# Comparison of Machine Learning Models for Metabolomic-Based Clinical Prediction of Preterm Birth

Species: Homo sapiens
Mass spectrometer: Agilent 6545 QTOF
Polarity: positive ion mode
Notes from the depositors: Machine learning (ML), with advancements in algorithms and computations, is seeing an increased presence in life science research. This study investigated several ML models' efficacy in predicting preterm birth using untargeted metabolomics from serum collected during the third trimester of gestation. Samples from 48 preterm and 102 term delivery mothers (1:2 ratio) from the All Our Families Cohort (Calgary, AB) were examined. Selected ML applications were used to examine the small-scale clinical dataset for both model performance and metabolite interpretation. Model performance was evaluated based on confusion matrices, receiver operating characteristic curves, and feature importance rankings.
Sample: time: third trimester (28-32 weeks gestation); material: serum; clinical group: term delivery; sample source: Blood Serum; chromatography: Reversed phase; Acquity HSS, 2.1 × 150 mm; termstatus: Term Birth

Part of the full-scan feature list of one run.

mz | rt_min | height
431.260 | 7.51 | 8.6e2
261.145 | 7.51 | 5.8e2
261.169 | 7.52 | 2.0e3
211.130 | 7.52 | 1.4e3
475.286 | 7.52 | 6.5e2
229.143 | 7.53 | 9.7e2
170.575 | 7.53 | 5.2e2
403.229 | 7.53 | 1.2e3
519.313 | 7.53 | 5.7e2
277.141 | 7.54 | 1.2e3
528.318 | 7.55 | 2.2e3
550.331 | 7.55 | 1.7e3
437.788 | 7.55 | 6.7e2
337.161 | 7.55 | 9.0e2
572.846 | 7.55 | 8.0e2
594.859 | 7.56 | 6.3e2
407.262 | 7.56 | 5.2e2
184.169 | 7.56 | 2.2e3
769.490 | 7.56 | 1.1e3
451.288 | 7.56 | 6.3e2
207.135 | 7.57 | 3.4e3
462.279 | 7.57 | 3.2e3
418.253 | 7.57 | 3.0e3
506.305 | 7.57 | 2.7e3
407.203 | 7.57 | 1.2e3
528.820 | 7.57 | 1.1e3
459.801 | 7.57 | 7.6e2
429.274 | 7.57 | 6.6e2
440.266 | 7.57 | 3.5e3
484.292 | 7.57 | 3.1e3
396.240 | 7.57 | 2.5e3
374.227 | 7.57 | 1.4e3
594.358 | 7.57 | 1.0e3
813.516 | 7.57 | 8.2e2
415.775 | 7.57 | 6.1e2
682.440 | 7.57 | 5.9e2
572.345 | 7.58 | 1.5e3
481.814 | 7.58 | 7.6e2
473.301 | 7.58 | 5.7e2
78.998 | 7.58 | 5.3e2
469.239 | 7.58 | 6.8e2
525.840 | 7.58 | 5.7e2
495.314 | 7.58 | 5.3e2
681.438 | 7.59 | 1.6e3
440.768 | 7.59 | 1.5e3
725.464 | 7.59 | 1.4e3
550.833 | 7.59 | 1.0e3
259.093 | 7.59 | 6.6e2
503.827 | 7.59 | 6.6e2
547.854 | 7.59 | 5.4e2
219.135 | 7.59 | 6.1e2
158.154 | 7.60 | 2.2e3
261.107 | 7.60 | 1.2e3
593.385 | 7.60 | 8.8e2
199.132 | 7.60 | 7.2e2
374.728 | 7.60 | 6.2e2
616.370 | 7.60 | 5.9e2
217.143 | 7.60 | 5.3e2
239.125 | 7.61 | 3.1e3
239.162 | 7.62 | 2.0e3
637.411 | 7.62 | 1.2e3
148.562 | 7.62 | 1.2e3
397.182 | 7.62 | 7.0e2
301.140 | 7.62 | 1.4e3
491.282 | 7.64 | 7.6e2
238.142 | 7.66 | 7.3e2
549.357 | 7.66 | 6.5e2
535.308 | 7.67 | 6.7e2
447.256 | 7.67 | 9.0e2
249.109 | 7.67 | 7.4e2
101.949 | 7.67 | 7.4e2
469.269 | 7.67 | 6.8e2
225.128 | 7.67 | 5.6e2
277.141 | 7.68 | 1.4e3
295.187 | 7.68 | 6.6e2
178.069 | 7.68 | 6.5e2
186.091 | 7.69 | 1.1e3
371.182 | 7.69 | 5.1e2
203.104 | 7.70 | 9.6e2
181.122 | 7.70 | 8.2e2
513.295 | 7.70 | 6.4e2
548.340 | 7.71 | 1.0e3
333.226 | 7.71 | 8.9e2
425.243 | 7.71 | 6.7e2
541.273 | 7.71 | 1.1e3
592.255 | 7.71 | 6.9e2
519.292 | 7.72 | 1.8e3
279.156 | 7.72 | 1.6e3
253.141 | 7.72 | 1.1e3
288.645 | 7.72 | 1.0e3
206.117 | 7.72 | 8.3e2
343.295 | 7.72 | 7.9e2
411.198 | 7.72 | 7.0e2
303.268 | 7.72 | 6.1e2
274.023 | 7.72 | 5.4e2
383.167 | 7.72 | 9.4e2
268.188 | 7.73 | 1.7e3
185.154 | 7.73 | 1.0e3
237.146 | 7.74 | 9.3e2
306.169 | 7.74 | 6.9e2
383.203 | 7.74 | 6.1e2
162.128 | 7.74 | 5.6e2
259.094 | 7.74 | 2.1e3
184.591 | 7.75 | 2.5e3
333.164 | 7.75 | 1.6e3
281.172 | 7.75 | 1.1e3
164.078 | 7.75 | 9.0e2
327.147 | 7.75 | 8.3e2
451.229 | 7.75 | 3.4e3
351.177 | 7.76 | 3.0e3
483.255 | 7.76 | 9.9e2
185.093 | 7.77 | 5.4e2
180.101 | 7.77 | 5.3e2
323.182 | 7.78 | 8.0e2
263.161 | 7.80 | 2.6e3
88.509 | 7.80 | 6.6e2
368.278 | 7.80 | 1.1e3
297.166 | 7.80 | 9.2e2
172.169 | 7.82 | 1.0e3
242.284 | 7.84 | 1.1e3
209.114 | 7.84 | 7.3e2
251.125 | 7.85 | 2.0e3
180.136 | 7.85 | 1.9e3
455.224 | 7.85 | 8.0e2
293.135 | 7.85 | 6.6e2
344.279 | 7.85 | 2.8e3
601.365 | 7.85 | 1.2e3
250.114 | 7.86 | 1.4e3
443.263 | 7.86 | 1.3e3
461.273 | 7.86 | 1.3e3
139.581 | 7.86 | 5.5e2
623.390 | 7.87 | 1.4e3
335.182 | 7.87 | 1.2e3
109.101 | 7.87 | 1.1e3
391.207 | 7.87 | 6.2e2
214.253 | 7.87 | 5.8e2
155.107 | 7.87 | 5.7e2
138.057 | 7.87 | 8.5e2
411.198 | 7.88 | 3.3e3
413.136 | 7.88 | 1.1e3
579.854 | 7.88 | 9.8e2
645.391 | 7.88 | 6.1e2
431.260 | 7.88 | 8.6e2
492.319 | 7.88 | 8.3e2
623.880 | 7.88 | 6.9e2
437.924 | 7.88 | 5.7e2
389.220 | 7.88 | 5.3e2
417.245 | 7.88 | 5.1e2
255.166 | 7.89 | 1.0e3
580.366 | 7.89 | 5.3e2
486.362 | 7.89 | 6.1e2
535.338 | 7.90 | 3.3e3
557.339 | 7.90 | 2.1e3
667.418 | 7.90 | 7.7e2
579.364 | 7.90 | 2.4e3
535.828 | 7.90 | 1.3e3
510.835 | 7.90 | 6.9e2
530.388 | 7.90 | 5.4e2
601.867 | 7.92 | 7.9e2
295.151 | 7.92 | 2.5e3
265.104 | 7.92 | 2.0e3
289.140 | 7.92 | 6.6e2
513.313 | 7.93 | 2.5e3
557.841 | 7.93 | 1.2e3
404.269 | 7.93 | 1.1e3
503.319 | 7.93 | 9.9e2
536.342 | 7.93 | 7.1e2
583.254 | 7.93 | 6.8e2
315.213 | 7.93 | 1.5e3
448.294 | 7.93 | 1.1e3
480.308 | 7.93 | 5.5e2
239.162 | 7.94 | 1.2e3
633.254 | 7.94 | 8.8e2
488.822 | 7.94 | 7.6e2
442.336 | 7.94 | 6.6e2
554.861 | 7.94 | 5.8e2
491.802 | 7.94 | 1.5e3
469.789 | 7.94 | 1.3e3
219.047 | 7.95 | 1.9e3
179.014 | 7.95 | 1.2e3
459.068 | 7.95 | 6.2e2
266.519 | 7.95 | 6.1e2
502.322 | 7.95 | 5.9e2
532.848 | 7.95 | 5.8e2
162.039 | 7.95 | 5.7e2
359.240 | 7.95 | 2.9e3
513.815 | 7.95 | 1.3e3
158.519 | 7.95 | 1.1e3
150.016 | 7.95 | 9.8e2
466.809 | 7.95 | 6.7e2
339.177 | 7.95 | 6.4e2
347.041 | 7.95 | 5.5e2
469.287 | 7.96 | 2.7e3
258.534 | 7.96 | 1.7e3
238.021 | 7.96 | 1.6e3
302.999 | 7.96 | 1.1e3
175.024 | 7.96 | 6.1e2
138.006 | 7.96 | 5.4e2
171.027 | 7.96 | 6.3e2
224.074 | 7.97 | 2.9e3
